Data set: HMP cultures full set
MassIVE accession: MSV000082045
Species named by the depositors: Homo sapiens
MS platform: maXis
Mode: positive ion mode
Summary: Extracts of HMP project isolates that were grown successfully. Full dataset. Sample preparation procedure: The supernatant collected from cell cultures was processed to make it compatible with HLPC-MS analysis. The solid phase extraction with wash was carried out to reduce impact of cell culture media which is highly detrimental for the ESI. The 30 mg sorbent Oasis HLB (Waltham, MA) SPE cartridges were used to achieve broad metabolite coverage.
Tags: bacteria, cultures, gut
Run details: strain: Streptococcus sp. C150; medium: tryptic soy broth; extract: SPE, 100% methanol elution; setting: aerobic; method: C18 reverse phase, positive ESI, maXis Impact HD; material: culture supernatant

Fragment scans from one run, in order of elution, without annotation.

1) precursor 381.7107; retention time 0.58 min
1. 84.0431/67
2. 84.0802/83
3. 91.0533/137
4. 101.0697/34
5. 119.0483/118
6. 128.0810/29
7. 129.0649/38
8. 129.1014/283
9. 136.0749/1000
10. 137.0779/96
11. 147.0436/83
12. 181.0961/165
13. 202.0844/23
14. 215.1385/236
15. 239.1504/115
16. 240.0995/24
17. 240.1331/129
18. 257.1244/26
19. 257.1601/39
20. 275.1011/28
21. 291.1721/32
22. 292.1288/63
23. 300.1773/30
24. 343.2342/58
25. 364.6849/42
26. 367.2082/32
27. 368.1940/32
28. 373.1977/36
29. 381.7108/56

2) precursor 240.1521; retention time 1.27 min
1. 83.0608/28
2. 84.0449/25
3. 84.0802/47
4. 86.0958/1000
5. 87.1000/37
6. 95.0578/25
7. 110.0702/453
8. 111.0697/33
9. 116.0693/35
10. 120.0800/40
11. 129.1012/21
12. 151.0186/21
13. 156.0758/814
14. 157.0774/65
15. 162.1027/47
16. 166.0602/60
17. 178.1366/23
18. 184.1399/20
19. 189.0733/40
20. 190.0621/100
21. 197.1247/51
22. 199.1790/127
23. 207.1214/47
24. 217.0779/23
25. 224.7534/23
26. 225.1225/27
27. 234.1226/20
28. 235.0841/24
29. 235.1188/200

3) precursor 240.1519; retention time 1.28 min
1. 82.0499/30
2. 82.9827/32
3. 84.0798/43
4. 86.0951/1000
5. 87.0969/156
6. 94.0498/33
7. 95.0570/48
8. 110.0702/454
9. 116.0715/82
10. 120.0791/93
11. 129.1007/72
12. 138.0653/63
13. 144.9742/30
14. 147.0719/26
15. 152.1299/28
16. 156.0775/698
17. 157.0801/52
18. 166.0595/77
19. 177.1130/28
20. 178.1339/52
21. 181.1281/33
22. 183.1422/27
23. 189.0381/33
24. 189.1024/30
25. 197.1273/31
26. 199.1277/25
27. 199.1812/135
28. 200.1815/60
29. 207.1236/30
30. 213.0809/30
31. 214.1334/41
32. 218.0473/26
33. 225.1232/47
34. 234.1259/55
35. 235.1193/244
36. 236.1225/30

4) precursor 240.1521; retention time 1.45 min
1. 81.0447/23
2. 84.0416/44
3. 86.0957/1000
4. 94.0635/31
5. 95.0621/38
6. 96.0250/23
7. 96.0443/24
8. 103.0513/48
9. 110.0704/530
10. 111.0745/60
11. 116.0685/70
12. 120.0786/30
13. 122.0839/29
14. 129.0970/28
15. 132.1012/22
16. 143.0655/23
17. 144.0715/24
18. 145.0802/43
19. 146.0884/26
20. 150.1074/32
21. 156.0716/32
22. 157.0935/43
23. 157.1330/26
24. 162.1012/29
25. 166.0604/324
26. 178.1316/58
27. 182.0061/28
28. 190.1387/55
29. 196.1025/28
30. 197.1353/23
31. 198.1190/32
32. 223.1552/113
33. 225.1156/28
34. 225.7514/31
35. 234.1262/89
36. 235.1199/117

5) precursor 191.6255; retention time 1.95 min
1. 83.0567/41
2. 86.0958/786
3. 87.0988/62
4. 93.0431/110
5. 95.0576/39
6. 110.0691/1000
7. 120.0793/31
8. 122.0824/28
9. 126.0802/100
10. 130.0642/26
11. 133.0595/33
12. 135.0450/26
13. 136.0747/39
14. 138.0637/97
15. 147.0925/43
16. 156.0767/41
17. 161.1048/43
18. 166.0641/108
19. 167.0031/36
20. 178.1347/103
21. 179.1393/25

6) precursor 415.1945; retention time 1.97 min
1. 84.0791/120
2. 91.0519/59
3. 104.0523/54
4. 110.0695/342
5. 119.0478/79
6. 120.0781/72
7. 129.1009/126
8. 130.0854/68
9. 136.0747/739
10. 137.0779/112
11. 147.1109/132
12. 157.0936/57
13. 185.0913/61
14. 217.1293/56
15. 226.1283/58
16. 226.1537/49
17. 227.1131/198
18. 239.1032/104
19. 240.1229/81
20. 244.1632/283
21. 266.1575/52
22. 273.1481/65
23. 296.1511/47
24. 298.1543/67
25. 312.1503/97
26. 338.8457/1000
27. 339.1795/315
28. 341.1772/52
29. 354.6777/59
30. 363.6814/59
31. 371.6861/138
32. 372.1909/52
33. 379.2084/60
34. 385.6882/104
35. 395.2000/53
36. 407.2021/102

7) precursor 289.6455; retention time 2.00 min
1. 80.0483/104
2. 84.0430/533
3. 84.0810/121
4. 85.0464/88
5. 86.0949/1000
6. 103.0531/120
7. 106.0476/246
8. 110.0704/200
9. 116.0683/142
10. 118.0807/98
11. 120.0444/250
12. 120.0798/963
13. 121.0776/162
14. 126.0561/135
15. 128.0582/120
16. 129.1020/165
17. 130.0813/135
18. 131.0562/91
19. 136.0785/116
20. 156.0849/162
21. 158.0943/130
22. 168.0800/102
23. 171.1125/237
24. 175.1066/151
25. 176.0762/135
26. 177.1109/91
27. 185.0909/179
28. 195.1122/218
29. 203.1036/93
30. 212.1350/200
31. 217.0827/142
32. 217.1335/280
33. 229.1023/130
34. 245.1267/297
35. 249.0903/95
36. 271.1028/146

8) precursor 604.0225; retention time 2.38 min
1. 84.0056/43
2. 86.0565/45
3. 102.0079/63
4. 116.0161/103
5. 120.0255/30
6. 129.0435/42
7. 136.0129/325
8. 137.0165/34
9. 167.0048/30
10. 169.0559/326
11. 181.0138/83
12. 183.0293/39
13. 185.0072/30
14. 197.0381/154
15. 201.0297/33
16. 208.9967/65
17. 226.0165/30
18. 226.9989/220
19. 229.0123/147
20. 232.9905/32
21. 233.0220/179
22. 234.0248/42
23. 244.0189/67
24. 244.0546/66
25. 245.0010/41
26. 247.0153/58
27. 261.0050/191
28. 326.0225/106
29. 337.9779/40
30. 360.0262/138
31. 441.0329/91
32. 455.0035/47
33. 461.0263/44
34. 489.0117/438
35. 490.0132/113
36. 604.0222/1000

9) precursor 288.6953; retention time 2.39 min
1. 83.0644/33
2. 86.1007/228
3. 93.0500/26
4. 95.0648/44
5. 110.0768/1000
6. 111.0788/47
7. 116.0763/708
8. 117.0804/38
9. 138.0738/34
10. 161.1179/41
11. 178.1433/265
12. 179.1472/21
13. 183.1587/28
14. 206.1409/31
15. 223.1670/375
16. 224.1705/40
17. 251.1640/375
18. 252.1669/62

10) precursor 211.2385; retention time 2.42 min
1. 98.1038/41
2. 99.1027/6
3. 114.1427/25
4. 115.1465/8
5. 127.1412/9
6. 153.1346/16
7. 154.1420/113
8. 155.1513/16
9. 183.2309/87
10. 194.2081/6
11. 211.2386/1000

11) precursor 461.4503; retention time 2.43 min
1. 104.0987/21
2. 110.1200/85
3. 157.1672/120
4. 178.2137/34
5. 183.2322/23
6. 205.1924/155
7. 223.2555/51
8. 229.2573/1000
9. 230.2605/106
10. 233.2001/50
11. 251.2622/90

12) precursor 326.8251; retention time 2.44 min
1. 84.0746/77
2. 101.1074/20
3. 115.1279/32
4. 130.0973/134
5. 147.1295/251
6. 169.1954/223
7. 170.1983/25
8. 183.2156/25
9. 185.2324/439
10. 186.2370/41
11. 191.2165/44
12. 197.2004/149
13. 198.2024/31
14. 211.2206/34
15. 213.2369/171
16. 214.2432/24
17. 226.2019/22
18. 227.1858/166
19. 244.2184/1000
20. 245.2223/102
21. 310.3257/151
22. 311.3291/34

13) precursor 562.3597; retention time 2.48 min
1. 86.1064/62
2. 104.0643/152
3. 116.0836/22
4. 120.0939/39
5. 129.1143/22
6. 130.1019/115
7. 136.0927/22
8. 141.0824/32
9. 157.1166/35
10. 175.1269/72
11. 183.1709/47
12. 185.1143/142
13. 197.1510/25
14. 203.1260/74
15. 211.1700/20
16. 229.1825/1000
17. 230.1856/126
18. 244.1581/37
19. 245.1428/21
20. 286.2072/50
21. 316.1709/96
22. 334.1853/22
23. 360.2391/142
24. 361.2465/24
25. 562.3584/37

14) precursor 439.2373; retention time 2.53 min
1. 86.0850/325
2. 98.0470/76
3. 116.0545/97
4. 120.0641/47
5. 126.0381/52
6. 183.1259/429
7. 184.1277/54
8. 185.1421/21
9. 211.1178/825
10. 212.1196/75
11. 213.1321/33
12. 215.1104/42
13. 229.1264/692
14. 230.1289/86
15. 324.1890/196
16. 325.1892/45
17. 326.1672/1000
18. 327.1692/146
19. 328.1821/23
20. 439.2368/434

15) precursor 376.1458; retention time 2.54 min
1. 86.0777/37
2. 120.0554/377
3. 121.0585/24
4. 217.0890/209
5. 218.0922/30
6. 229.1073/1000
7. 230.1105/83
8. 245.0772/188
9. 376.1458/281

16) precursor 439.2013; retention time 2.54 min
1. 86.0781/398
2. 87.0810/24
3. 98.0385/62
4. 116.0458/263
5. 126.0281/49
6. 183.1112/579
7. 184.1149/52
8. 211.1003/1000
9. 212.1039/91
10. 229.1072/417
11. 230.1105/41
12. 296.1717/44
13. 324.1614/587
14. 325.1639/89
15. 326.1399/414
16. 327.1428/50
17. 439.2016/799

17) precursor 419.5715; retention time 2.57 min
1. 86.0643/88
2. 116.0258/38
3. 120.0352/47
4. 127.0379/91
5. 133.0103/81
6. 155.0240/224
7. 183.0807/123
8. 213.0088/172
9. 217.0530/218
10. 218.0564/30
11. 230.0282/1000
12. 231.0292/106
13. 240.0820/38
14. 245.0382/140
15. 252.0403/84
16. 302.0388/27
17. 337.0992/344
18. 338.1031/66
19. 365.0835/356
20. 366.0854/60
21. 399.0552/123
22. 400.0577/30

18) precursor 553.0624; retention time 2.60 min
1. 86.0531/39
2. 98.0104/21
3. 125.9916/33
4. 141.0320/29
5. 155.0410/50
6. 183.0226/22
7. 200.0400/135
8. 228.0214/67
9. 229.0410/295
10. 230.0436/39
11. 263.0082/147
12. 325.0269/45
13. 326.0462/1000
14. 327.0486/157
15. 360.0142/335

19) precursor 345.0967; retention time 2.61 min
1. 83.0279/35
2. 86.0643/268
3. 93.0114/21
4. 95.0270/27
5. 110.0306/1000
6. 111.0336/55
7. 116.0282/323
8. 117.0318/23
9. 138.0169/49
10. 166.0009/96
11. 178.0701/307
12. 179.0701/25
13. 183.0816/64
14. 211.0700/53
15. 217.0730/57
16. 221.0229/24
17. 223.0739/436
18. 224.0778/66
19. 229.0713/554
20. 230.0747/62
21. 233.0542/21
22. 234.0383/98
23. 251.0595/673
24. 252.0625/109
25. 253.0621/23
26. 325.1129/21
27. 330.0746/35

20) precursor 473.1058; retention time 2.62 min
1. 86.0644/27
2. 120.0361/54
3. 183.0831/25
4. 217.0555/145
5. 218.0597/22
6. 229.0719/1000
7. 230.0750/102
8. 245.0403/120
9. 376.0861/78
10. 473.1064/95

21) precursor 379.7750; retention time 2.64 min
1. 84.0578/218
2. 86.1106/168
3. 102.0718/513
4. 118.1068/1000
5. 119.1079/48
6. 120.1008/295
7. 130.0691/53
8. 141.1250/120
9. 143.1424/619
10. 169.1275/120
11. 169.1613/98
12. 171.1428/482
13. 183.1447/188
14. 185.1998/74
15. 194.1567/65
16. 197.1616/74
17. 199.1428/290
18. 213.1984/107
19. 217.1717/940
20. 218.1701/64
21. 227.1423/604
22. 228.1433/92
23. 229.1587/315
24. 244.1717/224
25. 245.1713/827
26. 246.1728/81
27. 247.1739/170
28. 268.2143/531
29. 269.2163/89
30. 273.2047/64
31. 316.2203/116
32. 326.2280/191
33. 342.2403/69
34. 344.2427/789
35. 345.2497/115
36. 374.2382/48

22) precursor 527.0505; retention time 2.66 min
1. 120.1334/61
2. 127.1424/230
3. 155.1499/211
4. 169.2082/37
5. 171.1884/23
6. 183.2299/23
7. 217.2307/23
8. 229.2561/1000
9. 230.2598/85
10. 274.2760/31
11. 284.2652/27
12. 302.2838/83
13. 376.3897/68
14. 399.3801/31
15. 441.9590/94
16. 442.4623/54
17. 470.4788/25
18. 527.0498/21

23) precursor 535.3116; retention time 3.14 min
1. 86.0906/25
2. 116.0719/61
3. 120.0821/25
4. 124.0749/50
5. 126.0541/24
6. 138.0547/51
7. 140.0708/30
8. 151.0578/31
9. 152.1010/34
10. 154.1194/31
11. 166.0888/22
12. 171.1487/34
13. 180.1014/751
14. 181.1045/81
15. 182.1169/218
16. 183.1239/25
17. 183.1502/42
18. 194.1167/359
19. 195.1180/64
20. 196.1684/72
21. 197.1784/29
22. 206.0544/34
23. 215.1378/39
24. 225.1211/27
25. 229.1539/29
26. 237.1955/178
27. 265.1909/506
28. 266.1890/75
29. 273.1322/65
30. 293.1844/1000
31. 294.1906/178
32. 321.1793/187
33. 322.1835/65
34. 418.2343/48
35. 533.2903/29
36. 535.3092/116

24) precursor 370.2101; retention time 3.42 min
1. 86.0962/164
2. 87.0984/33
3. 98.0613/25
4. 105.0453/25
5. 108.0892/28
6. 132.0568/42
7. 132.1003/39
8. 133.0393/45
9. 136.0510/27
10. 142.0986/25
11. 160.0504/296
12. 161.0547/26
13. 162.0506/41
14. 178.0583/383
15. 183.1482/135
16. 188.0444/255
17. 189.0471/48
18. 195.0707/29
19. 202.1126/29
20. 206.0563/232
21. 207.0617/61
22. 211.0959/33
23. 211.1369/40
24. 214.1643/29
25. 229.1547/460
26. 230.1572/43
27. 231.1588/26
28. 235.1261/25
29. 273.1320/1000
30. 274.1362/107
31. 281.0655/26
32. 291.1866/26
33. 297.1565/38
34. 301.1288/762
35. 302.1269/38
36. 303.1454/34

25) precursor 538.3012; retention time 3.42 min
1. 116.0684/74
2. 125.1006/52
3. 129.0657/60
4. 136.0759/75
5. 138.0862/64
6. 144.0780/60
7. 153.1040/66
8. 155.0828/59
9. 168.0640/46
10. 169.0742/1000
11. 170.0805/255
12. 171.0870/79
13. 181.0951/296
14. 183.0889/143
15. 191.0671/46
16. 195.0891/59
17. 195.1081/54
18. 196.1044/82
19. 197.1034/66
20. 197.1313/71
21. 209.1283/56
22. 215.1369/223
23. 228.1330/62
24. 239.1552/121
25. 244.1254/90
26. 278.1823/60
27. 279.1466/154
28. 296.1695/74
29. 307.1352/119
30. 324.1716/46
31. 395.2263/830
32. 396.2269/178
33. 397.2336/56
34. 400.1632/50
35. 426.2780/63
36. 538.3017/385

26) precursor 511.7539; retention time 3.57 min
1. 84.0426/121
2. 85.0265/93
3. 110.9770/61
4. 116.0645/86
5. 116.9753/76
6. 119.0859/81
7. 120.0828/56
8. 121.0988/108
9. 138.1375/56
10. 140.9837/68
11. 189.0030/110
12. 194.0643/60
13. 199.1427/75
14. 210.0635/80
15. 213.0077/120
16. 219.0150/111
17. 227.0997/93
18. 229.1568/58
19. 245.1084/277
20. 261.0278/86
21. 263.1801/66
22. 279.0375/101
23. 280.0640/213
24. 285.0547/73
25. 359.1547/60
26. 395.2076/65
27. 402.6894/60
28. 481.0830/337
29. 491.2456/241
30. 491.7345/65
31. 500.2452/1000
32. 500.7426/706
33. 501.2460/211
34. 501.7335/61
35. 508.7343/65
36. 511.7547/110

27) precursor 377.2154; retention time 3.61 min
1. 86.0946/76
2. 120.0796/331
3. 121.0867/57
4. 129.0726/60
5. 146.0681/43
6. 149.0577/46
7. 161.0113/37
8. 166.0855/461
9. 171.0267/37
10. 184.1377/87
11. 188.1470/37
12. 192.0732/79
13. 201.1199/37
14. 204.1329/40
15. 209.0109/37
16. 220.0687/40
17. 224.1691/54
18. 226.0037/49
19. 229.1517/64
20. 247.1484/43
21. 263.1403/40
22. 267.0999/40
23. 285.1242/48
24. 287.1491/149
25. 315.1563/69
26. 329.1210/45
27. 339.1790/60
28. 342.6832/72
29. 349.1531/49
30. 350.1864/43
31. 364.6588/46
32. 365.1227/60
33. 365.1508/45
34. 371.0890/45
35. 375.1556/48
36. 377.2159/1000

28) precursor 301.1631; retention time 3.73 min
1. 89.0187/38
2. 98.9786/61
3. 113.0595/1000
4. 121.0680/61
5. 125.0959/44
6. 129.0633/36
7. 133.9760/65
8. 135.0684/38
9. 147.0445/38
10. 149.1333/50
11. 154.0771/50
12. 167.1347/61
13. 176.0672/25
14. 194.9560/50
15. 201.1280/36
16. 205.0349/65
17. 231.0926/59
18. 235.0735/23
19. 236.0564/65
20. 236.1044/67
21. 244.0812/44
22. 251.0620/46
23. 257.1608/69
24. 261.1261/76
25. 264.2349/57
26. 266.1570/31
27. 269.0083/50
28. 270.1159/73
29. 277.1352/36
30. 294.9620/48
31. 299.0707/57
32. 299.1483/201
33. 299.2164/36

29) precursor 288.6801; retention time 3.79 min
1. 88.0743/44
2. 95.0517/64
3. 103.0509/60
4. 110.0705/205
5. 114.9216/40
6. 116.0695/119
7. 117.0735/50
8. 118.0529/54
9. 120.0797/1000
10. 123.1174/36
11. 149.0056/40
12. 149.0632/32
13. 150.0634/22
14. 165.8746/52
15. 166.0834/320
16. 176.0041/34
17. 178.0265/87
18. 183.1507/44
19. 186.0936/50
20. 188.1616/54
21. 197.1146/40
22. 209.9913/60
23. 223.1588/139
24. 232.0812/50
25. 233.1622/34
26. 251.1436/60
27. 251.2058/30
28. 252.1527/103
29. 258.1965/50
30. 274.0707/50
31. 278.0592/44
32. 287.1138/48
33. 287.1718/46

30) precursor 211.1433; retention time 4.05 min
1. 86.0964/42
2. 90.9026/88
3. 95.0826/58
4. 99.9942/64
5. 114.0878/79
6. 125.9691/67
7. 126.0790/97
8. 131.9729/70
9. 138.1261/118
10. 139.0466/52
11. 151.0405/73
12. 151.0783/79
13. 154.0715/209
14. 155.1479/73
15. 158.9697/55
16. 166.1261/64
17. 169.0110/48
18. 170.0600/100
19. 183.1525/200
20. 204.9790/82
21. 211.1413/1000

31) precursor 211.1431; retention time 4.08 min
1. 86.0956/221
2. 98.0571/158
3. 114.0872/79
4. 122.0509/79
5. 126.0658/112
6. 140.0488/129
7. 154.0777/54
8. 155.1569/104
9. 185.0682/79
10. 185.1648/75
11. 195.1390/50
12. 208.0107/71
13. 211.1413/1000

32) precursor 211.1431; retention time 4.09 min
1. 84.9515/68
2. 86.0926/207
3. 95.0815/54
4. 98.0586/146
5. 114.0904/49
6. 125.9810/56
7. 127.9883/56
8. 138.1261/66
9. 148.0694/56
10. 153.9872/33
11. 154.0737/73
12. 154.1529/56
13. 166.0519/42
14. 168.1326/89
15. 176.0299/59
16. 177.1299/47
17. 183.1499/49
18. 211.1455/1000

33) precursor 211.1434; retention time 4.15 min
1. 77.0152/87
2. 86.0938/122
3. 98.0587/122
4. 125.0454/27
5. 131.9145/40
6. 136.0735/62
7. 139.1298/57
8. 147.0202/75
9. 154.0703/162
10. 159.0051/37
11. 183.1469/62
12. 185.1739/70
13. 187.0756/57
14. 211.1405/1000

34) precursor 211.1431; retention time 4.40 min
1. 86.0946/168
2. 98.0553/109
3. 113.1029/38
4. 115.0924/54
5. 122.0789/52
6. 137.9821/111
7. 140.9850/57
8. 154.0748/142
9. 157.0467/92
10. 157.1353/50
11. 162.9557/76
12. 164.0894/43
13. 169.0763/54
14. 183.1482/95
15. 192.1179/61
16. 209.1267/64
17. 211.1413/1000

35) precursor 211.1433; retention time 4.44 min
1. 86.0976/70
2. 115.0998/133
3. 128.9749/70
4. 137.8666/91
5. 139.0384/87
6. 141.0487/91
7. 142.0521/87
8. 151.0414/154
9. 154.0591/112
10. 155.0780/63
11. 183.1433/66
12. 185.0676/94
13. 185.1670/59
14. 199.0643/98
15. 202.9115/98
16. 211.1457/1000

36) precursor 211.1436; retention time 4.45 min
1. 84.9606/146
2. 86.0962/215
3. 98.0569/239
4. 98.9756/132
5. 102.9669/176
6. 119.0608/107
7. 126.0270/63
8. 127.0861/122
9. 138.1390/161
10. 154.0631/102
11. 166.1250/112
12. 167.1411/171
13. 175.0958/98
14. 183.1496/88
15. 186.0416/161
16. 197.1247/98
17. 206.0279/83
18. 211.1459/1000

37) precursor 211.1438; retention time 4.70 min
1. 86.0948/199
2. 87.0625/139
3. 88.1020/64
4. 99.0610/69
5. 136.0074/49
6. 138.1196/38
7. 139.1287/58
8. 154.0768/69
9. 175.0133/81
10. 182.1136/72
11. 211.1454/1000

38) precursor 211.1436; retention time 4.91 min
1. 98.0575/83
2. 99.9850/106
3. 110.1017/98
4. 126.1216/83
5. 131.9388/98
6. 152.9371/79
7. 155.1585/72
8. 165.1427/102
9. 183.1450/49
10. 211.1411/1000

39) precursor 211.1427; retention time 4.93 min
1. 94.9755/125
2. 98.0593/86
3. 114.0921/118
4. 132.0716/111
5. 149.0377/69
6. 152.9486/107
7. 154.0667/52
8. 159.1008/114
9. 184.1464/97
10. 188.0007/66
11. 196.1354/80
12. 211.1454/1000

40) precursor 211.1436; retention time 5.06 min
1. 84.9579/51
2. 86.0935/142
3. 87.0966/76
4. 98.0492/58
5. 129.9315/51
6. 131.0034/68
7. 131.9248/46
8. 148.0359/51
9. 154.0756/106
10. 155.1517/48
11. 166.1249/46
12. 172.0852/38
13. 186.9977/43
14. 189.0828/84
15. 192.0366/58
16. 211.1460/1000
